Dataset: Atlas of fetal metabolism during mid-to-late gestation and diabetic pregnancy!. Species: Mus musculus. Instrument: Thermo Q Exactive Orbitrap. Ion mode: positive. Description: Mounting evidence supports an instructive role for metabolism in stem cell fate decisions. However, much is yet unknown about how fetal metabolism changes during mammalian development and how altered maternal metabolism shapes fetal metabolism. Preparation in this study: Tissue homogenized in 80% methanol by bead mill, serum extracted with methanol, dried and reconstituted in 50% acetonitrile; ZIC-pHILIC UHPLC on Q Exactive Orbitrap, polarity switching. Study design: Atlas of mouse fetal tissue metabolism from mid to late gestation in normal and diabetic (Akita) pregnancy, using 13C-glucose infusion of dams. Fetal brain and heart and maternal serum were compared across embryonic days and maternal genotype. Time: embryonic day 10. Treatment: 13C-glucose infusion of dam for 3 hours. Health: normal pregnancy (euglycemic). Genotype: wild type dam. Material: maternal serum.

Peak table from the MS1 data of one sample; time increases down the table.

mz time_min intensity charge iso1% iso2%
171.1200 14.41 4.4e3 - - -
154.0857 14.41 4.2e3 - - -
122.0810 14.47 4.5e4 - - -
220.9245 14.47 2.7e4 - - -
218.9354 14.47 8.2e3 - - -
212.1109 14.47 7.6e3 - - -
427.9302 14.47 7.4e3 - - -
240.9240 14.47 5.1e3 - - -
332.0526 14.53 8.5e3 - - -
198.1118 14.53 5.5e3 - - -
335.9434 14.53 5.2e3 - - -
212.1773 14.59 4.2e4 - - -
414.8750 14.59 6.4e3 - - -
239.1481 14.59 4.4e3 - - -
212.0135 14.64 3.4e4 - - -
257.1521 14.64 3.1e4 - - -
162.1119 14.64 6.6e3 - - -
258.9790 14.64 5.0e3 - - -
142.9477 14.71 8.7e4 - - -
196.0799 14.71 8.6e3 - - -
173.0803 14.71 7.5e3 - - -
167.1061 14.71 6.9e3 - - -
347.9645 14.71 5.3e3 - - -
163.0747 14.71 4.7e3 - - -
99.0554 14.71 3.9e3 - - -
388.3402 14.71 3.9e3 - - -
261.1199 14.76 3.9e4 - - -
164.0913 14.76 1.7e4 - - -
432.8857 14.76 1.5e4 - - -
280.9825 14.76 1.0e4 - - -
377.9234 14.76 6.2e3 - - -
187.0958 14.76 4.7e3 - - -
277.0937 14.82 9.2e3 - - -
274.1750 14.82 7.3e3 - - -
313.9324 14.82 6.1e3 - - -
118.0507 14.82 5.9e3 - - -
289.9328 14.82 5.5e3 - - -
253.9662 14.82 5.3e3 - - -
299.9557 14.82 4.5e3 - - -
189.1224 14.88 5.0e3 - - -
330.2008 14.88 4.8e3 - - -
275.9770 14.94 9.8e3 - - -
136.0753 15.00 7.0e3 - - -
197.0163 15.05 8.0e4 - - -
198.0003 15.05 4.0e4 - - -
274.9930 15.05 3.8e4 - - -
373.9435 15.05 2.2e4 - - -
311.9436 15.05 1.5e4 - - -
454.8672 15.05 1.5e4 - - -
256.9825 15.05 1.2e4 - - -
212.1364 15.05 9.5e3 - - -
331.9429 15.05 8.8e3 - - -
157.0967 15.05 8.3e3 - - -
334.9596 15.05 7.3e3 - - -
229.1536 15.05 6.4e3 - - -
394.9667 15.05 5.5e3 - - -
556.8517 15.05 4.9e3 - - -
271.2256 15.05 4.1e3 - - -
124.0391 15.05 4.1e3 - - -
212.1170 15.12 1.2e4 - - -
313.9536 15.12 1.0e4 - - -
199.9794 15.12 8.5e3 - - -
223.9791 15.12 7.5e3 - - -
308.9984 15.12 7.5e3 - - -
379.8979 15.12 6.3e3 - - -
367.9098 15.12 6.2e3 - - -
275.9555 15.12 5.4e3 - - -
511.9006 15.12 5.1e3 - - -
390.0111 15.12 5.1e3 - - -
447.9235 15.12 5.1e3 - - -
262.1230 15.12 4.9e3 - - -
212.0114 15.17 3.4e4 - - -
277.9564 15.17 1.7e4 - - -
212.0738 15.17 1.0e4 - - -
355.9433 15.17 6.9e3 - - -
225.1224 15.17 3.9e3 - - -
346.9805 15.23 4.5e4 1 15 -
251.9772 15.23 2.9e4 - - -
370.9804 15.23 2.4e4 - - -
174.0004 15.23 1.9e4 - - -
545.9965 15.23 1.1e4 - - -
216.0472 15.23 1.1e4 - - -
257.9664 15.23 9.9e3 - - -
450.0085 15.23 8.0e3 - - -
352.9194 15.23 7.5e3 - - -
375.9018 15.23 7.1e3 - - -
102.0130 15.23 6.8e3 - - -
541.0410 15.23 6.2e3 - - -
471.8815 15.23 5.8e3 - - -
351.9358 15.29 5.6e4 1 16 -
378.8989 15.29 3.2e4 - - -
233.9668 15.29 2.2e4 - - -
221.0161 15.29 1.4e4 - - -
162.0701 15.29 1.2e4 - - -
240.0470 15.29 1.0e4 - - -
352.9699 15.29 8.9e3 - - -
173.1279 15.29 7.6e3 - - -
155.9896 15.29 7.5e3 - - -
434.8652 15.29 7.3e3 - - -
156.0022 15.29 7.2e3 - - -
